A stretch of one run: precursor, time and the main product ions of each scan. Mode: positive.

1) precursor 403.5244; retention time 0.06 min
s [over 20%] | 334.864,356.914,385.185
m [5 to 20%] | 226.743,258.044,267.038,272.998,291.138,320.917,327.312,345.036,357.965,386.264
w [up to 5%] | 329.056

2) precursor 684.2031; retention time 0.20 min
s [over 20%] | 340.937,428.950
m [5 to 20%] | 281.171,354.923,358.437
w [up to 5%] | 267.015,630.338,666.815

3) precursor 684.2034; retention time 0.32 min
s [over 20%] | 340.962,428.932
m [5 to 20%] | 355.099
w [up to 5%] | 281.109,666.707

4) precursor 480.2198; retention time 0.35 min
s [over 20%] | 262.841,434.439
m [5 to 20%] | 433.693
w [up to 5%] | 217.978

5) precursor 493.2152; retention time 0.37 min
s [over 20%] | 275.955
m [5 to 20%] | 313.350,319.038,332.878,446.934,450.913,474.237,475.151
w [up to 5%] | 405.046,446.325

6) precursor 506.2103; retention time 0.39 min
s [over 20%] | 283.123,284.108,389.107,423.408,437.859,461.741,471.461,488.389,489.007,490.216,496.552
m [5 to 20%] | 221.136,281.096,282.134,301.727,311.140,314.364,337.364,340.182,345.040,417.774,424.223,438.768,442.455,444.455,446.091,446.771,456.320,459.327,487.727

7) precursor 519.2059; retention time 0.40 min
s [over 20%] | 281.034,502.553,503.065
m [5 to 20%] | 298.746,305.922,319.041,415.172,438.828,451.018,458.875,501.183,501.990
w [up to 5%] | 257.314,297.775,486.771

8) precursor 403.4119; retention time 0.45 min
s [over 20%] | 329.103,334.930,356.904,385.294,386.052
m [5 to 20%] | 153.128,203.235,210.234,210.959,265.130,320.862,333.224,334.043,340.229,357.951,359.248,364.775
w [up to 5%] | 155.091,219.091,241.091,251.000,289.273,293.273,342.818,361.091

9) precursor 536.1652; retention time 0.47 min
s [over 20%] | 281.085,502.868,518.763
w [up to 5%] | 298.746

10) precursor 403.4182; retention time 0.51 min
s [over 20%] | 328.872,334.706,356.922,359.151,384.777,385.338
m [5 to 20%] | 181.133,259.128,267.044,284.870,340.123,343.076,344.043,345.278,358.355,361.947,368.266,386.317
w [up to 5%] | 252.909,261.727,387.182

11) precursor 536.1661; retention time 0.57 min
s [over 20%] | 280.986,502.828,518.794
w [up to 5%] | 298.853,518.127

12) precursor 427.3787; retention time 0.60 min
s [over 20%] | 129.014,268.950,287.071
m [5 to 20%] | 111.144,141.045,185.055,409.190

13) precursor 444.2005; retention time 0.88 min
s [over 20%] | 426.806,427.430
m [5 to 20%] | 221.957,271.314,307.148,336.325,399.098,405.226,409.226,415.134,425.780
w [up to 5%] | 382.818

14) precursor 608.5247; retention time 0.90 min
s [over 20%] | 573.600,590.506,591.447
m [5 to 20%] | 337.332,580.168
w [up to 5%] | 309.232

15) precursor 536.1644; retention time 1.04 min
s [over 20%] | 280.992,502.866,518.793
w [up to 5%] | 221.174,519.397

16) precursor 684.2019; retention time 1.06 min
s [over 20%] | 341.059,354.945,428.941
m [5 to 20%] | 267.080
w [up to 5%] | 281.096,410.099,666.624

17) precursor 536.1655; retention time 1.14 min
s [over 20%] | 280.999,502.858,518.760
w [up to 5%] | 298.735

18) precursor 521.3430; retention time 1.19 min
s [over 20%] | 184.063,503.278
m [5 to 20%] | 185.049,502.350

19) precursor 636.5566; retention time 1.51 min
s [over 20%] | 601.367,619.494
m [5 to 20%] | 337.225,365.217,452.768
w [up to 5%] | 461.411,568.865

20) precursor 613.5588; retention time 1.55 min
s [over 20%] | 355.082,355.968,357.044,358.005
m [5 to 20%] | 267.014,269.121,270.118,284.138,339.281,578.163,578.681,595.911,596.597
w [up to 5%] | 221.191,313.196,314.281,341.172,373.086,373.945,437.226,440.401

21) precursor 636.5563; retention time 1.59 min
s [over 20%] | 339.318,601.466,619.400
m [5 to 20%] | 337.351,341.171
w [up to 5%] | 365.315,367.421,479.316,503.498,518.505,568.767,573.682

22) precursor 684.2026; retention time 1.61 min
s [over 20%] | 341.064,428.940
m [5 to 20%] | 355.028
w [up to 5%] | 267.070,358.733,444.847,666.255

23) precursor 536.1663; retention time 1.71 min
s [over 20%] | 281.004,502.883,518.746
w [up to 5%] | 519.307

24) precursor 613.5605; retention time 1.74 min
s [over 20%] | 355.073,356.104,357.117,358.112
m [5 to 20%] | 268.319,269.142,281.137,281.994,283.100,313.285,314.321,340.374,341.284,368.175,371.872,374.032,437.277,578.405,595.759
w [up to 5%] | 284.135,342.372,417.946,596.401

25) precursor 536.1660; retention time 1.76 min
s [over 20%] | 281.020,502.846,518.810
w [up to 5%] | 298.733,518.167

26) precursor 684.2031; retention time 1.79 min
s [over 20%] | 340.937,428.962
m [5 to 20%] | 281.079,355.101
w [up to 5%] | 221.075,266.986

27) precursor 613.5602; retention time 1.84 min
s [over 20%] | 355.116,356.051,357.034,358.080
m [5 to 20%] | 268.931,281.185,284.288,314.334,342.228,438.215,545.734,578.546,596.235
w [up to 5%] | 221.083,223.177,429.860,544.950

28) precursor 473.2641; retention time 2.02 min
s [over 20%] | 337.154,404.854,426.496,427.311,428.009,454.692
m [5 to 20%] | 175.045,191.047,217.000,239.091,265.138,335.133,404.233,405.818,413.000,438.047

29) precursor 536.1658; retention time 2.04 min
s [over 20%] | 281.007,502.876,518.738
w [up to 5%] | 298.798

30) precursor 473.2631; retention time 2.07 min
s [over 20%] | 322.828,336.710,404.775,415.250,426.994,427.950,455.464
m [5 to 20%] | 260.135,276.909,306.909,313.130,320.959,322.318,380.954,414.232,432.182,456.130
w [up to 5%] | 454.545

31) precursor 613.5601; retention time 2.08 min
s [over 20%] | 313.087,355.009,356.073,357.049,358.080
m [5 to 20%] | 269.006,282.167,342.371,399.348,578.686,595.770
w [up to 5%] | 221.180,267.904,281.141,284.133,299.681,314.258,354.132,438.309,579.674,595.136

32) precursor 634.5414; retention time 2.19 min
s [over 20%] | 599.410,617.509
m [5 to 20%] | 337.186,339.361,411.135,566.219,603.411
w [up to 5%] | 564.595

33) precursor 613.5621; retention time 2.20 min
s [over 20%] | 355.108,356.097,357.029,358.036
m [5 to 20%] | 221.044,281.030,282.925,339.418,342.225,374.012,546.209,567.258,595.778
w [up to 5%] | 267.048,314.138,373.220,544.645

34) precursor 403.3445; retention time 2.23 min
s [over 20%] | 216.927,276.912,334.935,342.949,345.036,385.175,385.999
m [5 to 20%] | 143.131,226.818,236.963,266.704,279.000,287.091,288.856,303.091,331.399,356.857,360.940,366.953,368.046
w [up to 5%] | 251.000,383.000

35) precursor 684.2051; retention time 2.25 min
s [over 20%] | 341.048,342.034,356.123,411.317,428.954,430.005
m [5 to 20%] | 355.087,439.520,667.920
w [up to 5%] | 221.212,266.944,281.181,325.092,551.641,616.855,666.640

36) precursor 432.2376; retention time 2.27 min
s [over 20%] | 387.189,415.064
m [5 to 20%] | 343.975,385.783,397.355,413.792,414.331
w [up to 5%] | 219.108,424.023

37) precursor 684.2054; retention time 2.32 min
s [over 20%] | 340.931,354.957,428.930

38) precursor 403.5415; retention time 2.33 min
s [over 20%] | 291.217,328.908,334.917,345.159,367.265,385.262
m [5 to 20%] | 190.044,241.086,245.137,252.956,255.869,277.007,286.939,311.204,335.829,343.316,345.945,356.773,380.818,387.045
w [up to 5%] | 278.091,317.909,325.091,347.273,361.000,367.909,372.000,386.091

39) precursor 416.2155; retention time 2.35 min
s [over 20%] | 119.110,120.142
m [5 to 20%] | 127.099,133.103,295.031,296.055,371.029
w [up to 5%] | 280.241,369.730,398.055

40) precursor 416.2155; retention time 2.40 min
s [over 20%] | 119.149,120.129
m [5 to 20%] | 127.135,133.142,277.076,278.154,295.097,296.065,328.013,371.144

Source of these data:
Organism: Mus musculus
MS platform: LTQ-FT Thermo Scientific
Preparation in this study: Lipid droplets isolated from mouse liver, lipids extracted, diluted 1:50 for TG and 1:3 for phospholipids; reverse-phase C18 UHPLC (Hypersil GOLD) with positive ESI on LTQ-FT Ultra.
Genotype: wild type
Material: hepatocyte lipid droplets
Treatment: fasted, normal chow diet
Method: TG positive mode LC-MS, LTQ ion trap
Data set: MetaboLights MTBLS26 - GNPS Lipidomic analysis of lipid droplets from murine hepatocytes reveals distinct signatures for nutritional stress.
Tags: murine
Repository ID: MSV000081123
